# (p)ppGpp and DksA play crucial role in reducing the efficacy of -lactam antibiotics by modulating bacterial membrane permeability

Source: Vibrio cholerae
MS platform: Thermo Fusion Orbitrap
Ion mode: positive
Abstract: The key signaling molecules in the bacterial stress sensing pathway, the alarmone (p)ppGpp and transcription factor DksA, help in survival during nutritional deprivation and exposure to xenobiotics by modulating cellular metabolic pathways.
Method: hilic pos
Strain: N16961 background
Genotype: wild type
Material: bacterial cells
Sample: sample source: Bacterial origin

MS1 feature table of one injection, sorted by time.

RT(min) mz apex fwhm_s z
17.18 324.711 6.2e3 57 -
17.18 398.644 6.0e3 190 -
17.21 177.007 1.7e4 256 -
17.21 200.173 1.4e4 247 -
17.21 202.056 8.1e3 286 -
17.21 414.618 7.3e3 96 -
17.24 139.075 2.4e4 242 -
17.24 226.159 7.3e3 424 -
17.27 259.213 3.0e4 78 -
17.27 141.066 8.5e3 440 -
17.27 125.060 7.4e3 213 -
17.27 155.082 6.1e3 39 -
17.30 115.098 8.7e3 27 -
17.30 263.249 8.7e3 20 -
17.30 176.093 8.4e3 82 -
17.30 394.347 6.5e3 243 -
17.30 133.079 6.5e3 41 -
17.33 457.272 8.2e3 344 -
17.33 100.039 6.1e3 32 -
17.36 138.136 7.4e3 224 -
17.39 116.071 2.4e4 504 -
17.39 256.191 7.7e3 142 -
17.39 286.777 7.1e3 85 -
17.42 99.117 1.0e4 98 -
17.42 123.117 7.2e3 147 -
17.45 155.143 1.2e4 291 -
17.45 127.112 9.5e3 211 -
17.45 128.107 8.5e3 181 -
17.48 168.123 9.1e3 577 -
17.48 116.107 8.9e3 137 -
17.48 209.154 8.0e3 439 -
17.51 107.070 2.8e4 746 -
17.51 195.123 1.6e4 37 -
17.51 195.088 1.2e4 190 -
17.51 141.091 1.1e4 226 -
17.51 448.117 7.0e3 41 -
17.51 100.022 6.0e3 30 -
17.54 133.086 1.8e4 245 -
17.54 158.997 1.5e4 167 -
17.57 171.138 2.5e4 288 -
17.57 73.065 1.8e4 243 -
17.57 537.166 7.0e3 85 -
17.57 114.077 6.7e3 99 -
17.60 153.127 2.9e4 261 -
17.60 305.252 2.7e4 320 -
17.60 124.024 1.0e4 426 -
17.60 124.059 7.5e3 48 -
17.63 352.762 6.4e3 87 -
17.63 408.723 6.4e3 85 -
17.66 81.070 2.3e4 298 -
17.66 137.096 6.7e3 14 -
17.69 176.023 1.2e4 291 -
17.69 345.087 7.0e3 105 -
17.69 252.919 6.8e3 286 -
17.69 79.054 6.5e3 55 -
17.72 71.086 1.4e4 765 -
17.72 84.045 1.3e4 270 -
17.72 424.697 7.3e3 87 -
17.72 328.736 6.3e3 73 -
17.75 115.075 1.7e4 469 -
17.75 173.092 7.4e3 137 -
17.78 466.149 6.8e3 89 -
17.78 485.073 6.3e3 11 -
17.81 116.017 2.7e4 588 -
17.81 195.123 1.4e4 14 -
17.81 127.075 1.2e4 176 -
17.81 107.086 7.8e3 291 -
17.81 388.720 7.0e3 48 -
17.83 466.140 2.6e4 234 -
17.83 116.096 6.7e3 217 -
17.86 184.045 3.2e4 288 -
17.86 185.092 7.6e3 126 -
17.86 213.149 6.7e3 57 -
17.86 235.190 6.6e3 62 -
17.89 283.263 7.3e3 147 -
17.92 219.018 1.3e4 199 -
17.92 157.086 8.5e3 488 -
17.92 181.122 8.4e3 226 -
17.92 262.978 7.3e3 153 -
17.92 562.627 7.3e3 43 -
17.95 287.780 7.4e3 41 -
17.95 284.805 6.9e3 178 -
17.95 212.842 6.1e3 12 -
17.98 236.113 7.8e3 334 -
17.98 214.090 6.0e3 14 -
17.98 372.830 6.0e3 48 -
18.01 136.076 1.5e4 227 -
18.01 217.216 1.2e4 176 -
18.01 113.071 1.2e4 410 -
18.01 324.712 6.2e3 62 -
18.01 114.107 6.0e3 25 -
18.04 160.046 9.2e3 185 -
18.04 326.851 6.7e3 92 -
18.04 201.026 6.4e3 90 -
18.07 137.133 5.8e4 339 -
18.07 75.092 1.3e4 126 -
18.07 217.180 7.6e3 73 -
18.10 152.128 2.1e4 277 -
18.10 288.225 1.8e4 291 -
18.10 371.101 1.5e4 142 -
